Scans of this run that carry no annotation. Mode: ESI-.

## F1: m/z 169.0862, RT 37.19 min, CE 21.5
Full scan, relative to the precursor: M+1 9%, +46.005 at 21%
55.944 3
71.049 11
83.049 4
97.028 4
97.064 6
123.080 5
125.060 15
125.096 100
169.086 42

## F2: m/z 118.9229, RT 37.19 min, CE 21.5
67.882 3
118.923 100

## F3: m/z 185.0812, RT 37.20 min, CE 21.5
59.012 5
97.065 6
125.096 19
140.899 79
141.091 46
156.894 100
167.071 6
185.081 43

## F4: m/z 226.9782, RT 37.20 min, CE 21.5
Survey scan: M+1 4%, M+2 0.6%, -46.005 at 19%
68.994 7
112.984 100

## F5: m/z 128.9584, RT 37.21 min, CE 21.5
85.028 100
97.031 17
101.023 42

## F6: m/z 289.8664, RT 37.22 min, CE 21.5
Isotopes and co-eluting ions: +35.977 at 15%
71.044 3
85.102 3
121.977 3
163.889 7
177.862 4
227.105 4
257.876 100

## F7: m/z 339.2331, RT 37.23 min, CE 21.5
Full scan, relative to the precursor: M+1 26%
163.112 4
339.233 100

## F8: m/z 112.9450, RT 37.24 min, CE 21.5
59.049 2
68.994 100

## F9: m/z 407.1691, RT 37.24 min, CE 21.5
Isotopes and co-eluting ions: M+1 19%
55.258 3
60.264 3
70.611 21
74.972 3
83.479 4
90.672 3
96.270 3
112.455 3
112.984 100
114.306 4
196.968 3

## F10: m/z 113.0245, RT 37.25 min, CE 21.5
59.049 2
68.994 100

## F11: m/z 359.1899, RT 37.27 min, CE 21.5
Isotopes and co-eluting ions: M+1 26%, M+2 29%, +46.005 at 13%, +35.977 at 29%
65.044 25
112.984 100
173.800 29
233.165 88
280.164 32
295.183 51
310.068 35

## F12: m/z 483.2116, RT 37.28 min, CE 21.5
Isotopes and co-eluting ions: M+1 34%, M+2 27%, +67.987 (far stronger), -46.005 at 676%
112.984 82
115.919 34
158.974 100
274.227 20

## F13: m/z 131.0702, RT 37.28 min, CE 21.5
85.065 38
87.044 100
99.925 11
131.070 66

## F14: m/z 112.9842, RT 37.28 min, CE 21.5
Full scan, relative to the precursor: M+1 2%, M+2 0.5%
59.049 2
68.994 100
69.030 5
69.034 1
112.984 10

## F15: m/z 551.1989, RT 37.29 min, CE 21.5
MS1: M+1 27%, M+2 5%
68.994 10
112.984 100

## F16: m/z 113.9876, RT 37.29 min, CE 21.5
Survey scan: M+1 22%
57.033 3
59.049 5
68.994 100
69.998 84
97.930 2
113.988 13

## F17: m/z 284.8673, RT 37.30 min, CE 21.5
51.058 2
111.022 2
112.984 12
158.890 10
174.199 2
252.877 100
279.033 3
284.866 5

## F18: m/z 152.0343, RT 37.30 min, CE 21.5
78.957 3
108.044 7
116.044 3
122.036 6
152.034 100

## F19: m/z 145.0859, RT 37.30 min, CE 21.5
70.027 5
83.049 42
99.080 22
99.924 8
100.932 40
101.059 45
115.919 100
116.919 7
145.086 42

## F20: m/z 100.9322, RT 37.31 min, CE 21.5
57.033 5
91.127 3
100.932 100

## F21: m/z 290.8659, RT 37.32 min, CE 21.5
112.984 3
164.888 11
181.977 2
247.170 2
258.876 100
290.865 4

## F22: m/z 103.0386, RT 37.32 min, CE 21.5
57.033 100
59.012 7
59.049 24
68.045 4
103.039 25

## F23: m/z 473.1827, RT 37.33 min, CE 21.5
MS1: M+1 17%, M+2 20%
68.994 11
112.984 100
114.008 4
332.347 5
375.434 5
406.765 4
410.846 4

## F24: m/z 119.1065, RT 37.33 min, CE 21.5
61.987 100
79.070 40
116.085 42

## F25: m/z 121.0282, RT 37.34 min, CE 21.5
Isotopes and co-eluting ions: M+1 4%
60.627 2
70.171 21
94.028 4
121.028 100

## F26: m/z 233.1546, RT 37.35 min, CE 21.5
83.048 1
99.925 1
112.984 6
138.999 22
144.951 2
157.884 6
158.884 4
158.892 5
159.065 2
159.893 11
176.941 1
187.936 1
188.942 6
200.865 4
200.940 29
201.865 4
201.940 29
233.152 100

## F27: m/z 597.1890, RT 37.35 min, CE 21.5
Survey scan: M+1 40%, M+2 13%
100.932 18
112.984 16
115.919 45
124.165 2
158.975 100
203.764 3
455.352 3
457.902 3
580.114 3

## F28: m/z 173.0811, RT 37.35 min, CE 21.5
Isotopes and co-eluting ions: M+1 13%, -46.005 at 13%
59.012 7
75.008 4
76.957 4
78.953 7
83.049 3
99.924 4
111.080 50
112.984 10
127.111 4
129.055 3
129.091 5
129.878 4
173.081 100

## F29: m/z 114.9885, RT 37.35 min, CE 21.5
68.994 100
69.998 4
71.012 6
87.076 4
97.930 6
99.924 25
109.014 3
114.988 10

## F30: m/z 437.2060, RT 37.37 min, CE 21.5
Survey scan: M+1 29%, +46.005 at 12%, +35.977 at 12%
68.994 9
70.142 4
112.984 100

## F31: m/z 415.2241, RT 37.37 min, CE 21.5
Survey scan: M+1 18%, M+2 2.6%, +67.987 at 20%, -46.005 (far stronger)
66.953 47
112.984 65
183.082 47
189.146 42
200.852 58
212.911 100
241.913 49
371.184 45

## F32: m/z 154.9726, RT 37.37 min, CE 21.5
58.990 12
60.986 27
68.994 19
101.037 1
111.043 2
111.080 2
112.984 100
154.972 3

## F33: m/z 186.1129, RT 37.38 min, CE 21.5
99.925 2
112.984 3
117.925 2
125.096 58
135.119 2
142.897 16
158.892 27
169.086 2
186.113 100

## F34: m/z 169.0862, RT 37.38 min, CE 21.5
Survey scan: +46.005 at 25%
71.049 7
83.048 4
96.076 3
97.064 9
125.059 11
125.096 100
169.086 42

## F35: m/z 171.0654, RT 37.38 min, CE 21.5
68.994 7
74.961 36
76.956 55
102.955 12
109.064 15
112.984 100
117.009 6
127.075 69
127.112 12
171.066 47

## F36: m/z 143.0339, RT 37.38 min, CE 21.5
52.956 100
113.925 95

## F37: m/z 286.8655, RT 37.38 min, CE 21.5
65.078 3
92.927 3
112.984 24
160.888 10
193.830 3
233.749 4
254.850 7
254.875 100
272.325 3
286.865 4

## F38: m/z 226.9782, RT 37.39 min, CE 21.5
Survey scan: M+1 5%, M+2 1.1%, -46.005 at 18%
68.994 7
112.984 100

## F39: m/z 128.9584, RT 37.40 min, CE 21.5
61.987 36
77.066 22
79.945 23
80.912 23
85.028 100
101.023 32
104.039 23

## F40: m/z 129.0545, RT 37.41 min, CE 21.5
57.033 11
69.947 100
85.028 37
101.023 14
129.054 12

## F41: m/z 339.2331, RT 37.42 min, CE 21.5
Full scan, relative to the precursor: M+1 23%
163.112 4
339.233 100

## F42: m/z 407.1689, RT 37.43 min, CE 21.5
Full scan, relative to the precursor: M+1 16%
68.994 9
112.984 100
182.236 3

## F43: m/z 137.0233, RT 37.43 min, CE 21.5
93.033 74
93.045 16
108.020 29
114.025 10
137.023 100

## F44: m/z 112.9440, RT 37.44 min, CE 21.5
59.049 2
68.994 100

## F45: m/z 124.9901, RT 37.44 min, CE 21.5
71.062 67
96.959 87
124.990 100

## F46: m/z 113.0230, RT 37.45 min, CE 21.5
59.049 2
68.994 100

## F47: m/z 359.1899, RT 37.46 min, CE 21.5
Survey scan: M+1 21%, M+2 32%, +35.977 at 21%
112.984 49
120.134 22
138.986 22
233.165 100
295.182 61

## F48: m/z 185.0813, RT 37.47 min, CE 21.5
52.070 3
59.012 4
70.978 20
97.065 4
113.059 4
117.017 4
123.080 4
125.096 13
128.941 4
140.899 63
141.002 4
141.055 4
141.091 38
156.894 100
185.081 39

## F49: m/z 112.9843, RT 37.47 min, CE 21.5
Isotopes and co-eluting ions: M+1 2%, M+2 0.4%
59.049 2
68.994 100
69.031 6
112.984 9

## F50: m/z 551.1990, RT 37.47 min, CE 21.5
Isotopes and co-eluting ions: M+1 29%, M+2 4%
68.994 11
112.984 100

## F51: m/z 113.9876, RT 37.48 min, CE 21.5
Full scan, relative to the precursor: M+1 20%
57.033 3
59.049 6
68.994 100
69.998 82
97.930 2
113.988 18

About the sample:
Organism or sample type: Solanum lycopersicum
Acquired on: Thermo Q Exactive Plus Orbitrap
Strain: Moneymaker
Treatment: hypoxia (48 h waterlogging)
Method: C30 reversed phase, negative mode
Extract: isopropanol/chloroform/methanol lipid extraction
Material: roots
This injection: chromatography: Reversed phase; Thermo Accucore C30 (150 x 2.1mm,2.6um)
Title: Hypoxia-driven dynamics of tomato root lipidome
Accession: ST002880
